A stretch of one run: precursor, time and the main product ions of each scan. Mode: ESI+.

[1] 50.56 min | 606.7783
mz <- c(133.086, 149.023, 157.122, 175.133, 217.105, 227.200, 228.204, 233.174, 255.232, 256.235, 311.189, 335.116, 353.127, 579.262)
intensity <- c(19, 22, 23, 48, 21, 99, 29, 18, 100, 39, 16, 21, 39, 20)

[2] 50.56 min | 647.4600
mz <- c(227.200, 233.174, 255.231, 291.114, 312.326, 347.176, 348.180, 385.228, 441.291, 442.294, 591.395, 592.400, 621.416, 647.458)
intensity <- c(6, 4, 3, 5, 5, 12, 3, 5, 27, 8, 7, 3, 2, 100)

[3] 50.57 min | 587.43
mz <- c(175.133, 227.200, 228.204, 255.231, 256.235, 313.273, 413.265, 418.250, 474.312, 475.316, 476.319, 530.376, 551.503, 585.287)
intensity <- c(12, 73, 14, 79, 16, 17, 15, 25, 100, 35, 8, 16, 11, 9)

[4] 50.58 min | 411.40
mz <- c(121.102, 123.117, 135.117, 137.132, 149.023, 149.132, 150.026, 163.148, 171.005, 189.016, 231.210, 301.141, 311.188, 409.181)
intensity <- c(3, 3, 3, 2, 17, 5, 10, 2, 15, 25, 2, 100, 4, 4)

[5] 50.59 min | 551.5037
mz <- c(57.034, 57.071, 59.050, 69.071, 71.086, 81.070, 83.086, 85.102, 87.045, 89.060, 95.086, 97.102, 109.102, 117.091)
intensity <- c(16, 35, 100, 21, 34, 19, 19, 16, 15, 10, 22, 16, 12, 13)

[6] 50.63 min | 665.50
mz <- c(149.023, 157.122, 175.133, 227.200, 233.174, 311.294, 413.266, 439.203, 447.293, 495.265, 496.268, 505.335, 523.472, 621.418)
intensity <- c(40, 32, 69, 56, 37, 51, 33, 44, 29, 100, 46, 27, 55, 27)

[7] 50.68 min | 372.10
mz <- c(111.044, 112.048, 129.055, 130.058, 147.065, 268.263, 268.977, 285.009, 286.010, 287.007, 299.061, 313.204, 355.069, 356.070)
intensity <- c(75, 6, 100, 8, 17, 12, 11, 89, 27, 17, 8, 8, 17, 7)

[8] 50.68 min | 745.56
mz <- c(227.200, 233.174, 299.061, 301.139, 307.264, 338.340, 340.359, 353.128, 355.071, 359.027, 413.266, 414.268, 478.330, 637.398)
intensity <- c(18, 30, 22, 19, 8, 9, 13, 23, 8, 17, 100, 32, 16, 8)

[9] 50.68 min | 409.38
mz <- c(121.101, 123.117, 135.117, 137.133, 149.023, 149.132, 150.027, 161.132, 163.148, 167.034, 191.179, 231.211, 339.220, 409.385)
intensity <- c(2, 3, 3, 2, 100, 3, 11, 2, 2, 11, 2, 2, 2, 2)

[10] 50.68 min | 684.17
mz <- c(233.174, 236.149, 353.127, 359.028, 413.265, 442.352, 443.356, 446.347, 460.363, 461.366, 474.378, 621.417, 679.460, 682.558)
intensity <- c(16, 31, 10, 14, 23, 38, 10, 14, 100, 29, 14, 8, 9, 9)

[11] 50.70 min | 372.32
mz <- c(111.044, 112.048, 129.055, 130.058, 147.065, 268.263, 268.977, 285.009, 286.009, 287.007, 299.061, 355.069, 356.070, 357.068)
intensity <- c(70, 6, 100, 7, 17, 11, 13, 94, 28, 20, 8, 16, 7, 6)

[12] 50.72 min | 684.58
mz <- c(233.174, 236.149, 353.127, 359.028, 413.266, 442.352, 443.356, 446.347, 460.363, 461.366, 474.379, 563.377, 679.460, 684.576)
intensity <- c(11, 24, 7, 6, 11, 33, 10, 10, 87, 26, 8, 6, 8, 100)

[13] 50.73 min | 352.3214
mz <- c(57.071, 67.055, 69.071, 71.086, 81.070, 83.086, 85.102, 89.060, 95.086, 97.102, 109.102, 121.101, 123.117, 311.189)
intensity <- c(70, 50, 57, 55, 99, 49, 24, 18, 100, 39, 62, 23, 29, 33)

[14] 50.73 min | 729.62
mz <- c(233.175, 309.278, 335.116, 340.357, 341.268, 353.127, 393.297, 394.302, 413.267, 414.270, 447.291, 505.337, 621.416, 679.464)
intensity <- c(37, 35, 23, 37, 20, 37, 100, 17, 40, 16, 17, 15, 16, 18)

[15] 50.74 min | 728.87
mz <- c(233.175, 309.278, 337.104, 339.181, 340.357, 353.128, 393.297, 413.266, 414.269, 447.295, 563.374, 621.420, 679.460, 726.624)
intensity <- c(39, 18, 17, 16, 25, 15, 100, 53, 18, 17, 19, 15, 15, 18)

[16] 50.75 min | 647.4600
mz <- c(227.200, 233.174, 255.232, 291.114, 312.326, 347.177, 348.180, 385.228, 441.291, 442.295, 591.397, 592.400, 621.418, 647.458)
intensity <- c(5, 4, 2, 4, 5, 12, 3, 4, 23, 8, 7, 3, 2, 100)

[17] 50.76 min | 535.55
mz <- c(149.045, 149.132, 167.055, 219.211, 237.221, 241.002, 282.279, 299.061, 300.062, 335.116, 344.976, 353.127, 359.028, 415.036)
intensity <- c(13, 12, 16, 18, 10, 13, 24, 100, 22, 23, 20, 37, 12, 13)

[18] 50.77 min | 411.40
mz <- c(121.102, 123.117, 135.117, 137.132, 149.023, 149.132, 150.027, 167.034, 171.005, 189.016, 301.140, 311.187, 369.267, 409.182)
intensity <- c(3, 3, 3, 3, 25, 4, 14, 2, 17, 25, 100, 3, 4, 4)

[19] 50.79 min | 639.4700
mz <- c(189.112, 231.159, 233.175, 283.262, 311.293, 389.160, 389.249, 390.166, 413.265, 447.294, 462.188, 505.334, 621.418, 637.390)
intensity <- c(49, 75, 38, 100, 32, 40, 28, 43, 27, 30, 40, 27, 26, 24)

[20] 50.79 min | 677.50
mz <- c(233.174, 264.268, 278.284, 292.299, 303.304, 321.315, 322.318, 338.341, 339.345, 340.357, 341.360, 393.298, 537.487, 538.491)
intensity <- c(17, 11, 13, 13, 31, 30, 9, 53, 16, 100, 23, 11, 86, 31)

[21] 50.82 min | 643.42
mz <- c(211.094, 233.174, 253.141, 254.144, 283.263, 301.141, 309.278, 413.266, 414.269, 447.294, 505.334, 563.376, 621.418, 641.435)
intensity <- c(5, 7, 100, 14, 8, 17, 4, 86, 23, 4, 4, 5, 6, 13)

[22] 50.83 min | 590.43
mz <- c(175.133, 219.211, 227.200, 228.204, 233.174, 253.141, 255.232, 256.235, 283.262, 353.127, 413.266, 414.269, 572.539, 573.544)
intensity <- c(94, 34, 87, 50, 41, 70, 99, 67, 26, 34, 100, 35, 50, 29)

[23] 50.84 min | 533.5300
mz <- c(149.132, 163.148, 175.133, 219.211, 222.991, 237.221, 241.002, 251.046, 253.141, 299.061, 335.116, 353.127, 413.266, 414.270)
intensity <- c(31, 22, 24, 50, 24, 26, 29, 26, 20, 31, 76, 100, 50, 19)

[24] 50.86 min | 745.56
mz <- c(225.100, 227.201, 233.175, 299.061, 301.141, 307.262, 309.278, 335.116, 353.126, 355.069, 359.028, 413.266, 414.269, 621.415)
intensity <- c(28, 20, 28, 28, 23, 16, 16, 26, 25, 18, 17, 100, 34, 14)

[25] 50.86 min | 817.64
mz <- c(227.200, 228.204, 239.095, 285.009, 286.009, 299.061, 300.062, 309.278, 310.282, 355.069, 356.070, 359.028, 360.028, 815.605)
intensity <- c(100, 14, 11, 28, 8, 36, 9, 100, 21, 35, 13, 28, 10, 9)

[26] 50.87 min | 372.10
mz <- c(111.044, 112.048, 129.055, 130.058, 147.065, 268.263, 268.977, 285.009, 286.010, 287.007, 299.061, 313.205, 355.069, 356.070)
intensity <- c(72, 5, 100, 8, 16, 12, 7, 52, 15, 10, 5, 5, 8, 4)

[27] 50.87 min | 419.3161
mz <- c(57.071, 59.050, 69.071, 71.086, 72.090, 81.071, 85.102, 86.105, 89.060, 95.086, 121.065, 149.023, 150.027, 222.992)
intensity <- c(44, 3, 4, 90, 6, 5, 45, 4, 6, 5, 3, 100, 8, 4)

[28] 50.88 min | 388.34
mz <- c(111.044, 112.048, 129.055, 130.058, 133.086, 147.065, 149.023, 177.112, 285.009, 286.010, 299.061, 355.070, 356.070, 357.068)
intensity <- c(57, 4, 100, 7, 12, 27, 3, 3, 15, 4, 3, 14, 5, 3)

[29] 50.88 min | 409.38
mz <- c(121.101, 123.117, 135.117, 137.133, 149.023, 149.132, 150.027, 161.132, 163.148, 167.034, 177.164, 231.211, 339.220, 369.267)
intensity <- c(3, 3, 3, 2, 100, 3, 10, 2, 2, 11, 2, 2, 2, 2)

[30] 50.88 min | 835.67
mz <- c(239.094, 285.009, 299.061, 300.062, 301.059, 309.278, 310.281, 311.288, 355.069, 356.070, 357.067, 359.028, 360.028, 413.266)
intensity <- c(7, 8, 13, 7, 5, 100, 26, 4, 13, 10, 8, 6, 4, 4)

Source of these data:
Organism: Theonella swinhoei
Acquired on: Q Exactive
Preparation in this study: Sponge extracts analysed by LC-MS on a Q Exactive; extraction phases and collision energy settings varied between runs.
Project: Theonella swinhoei (white chemotype)
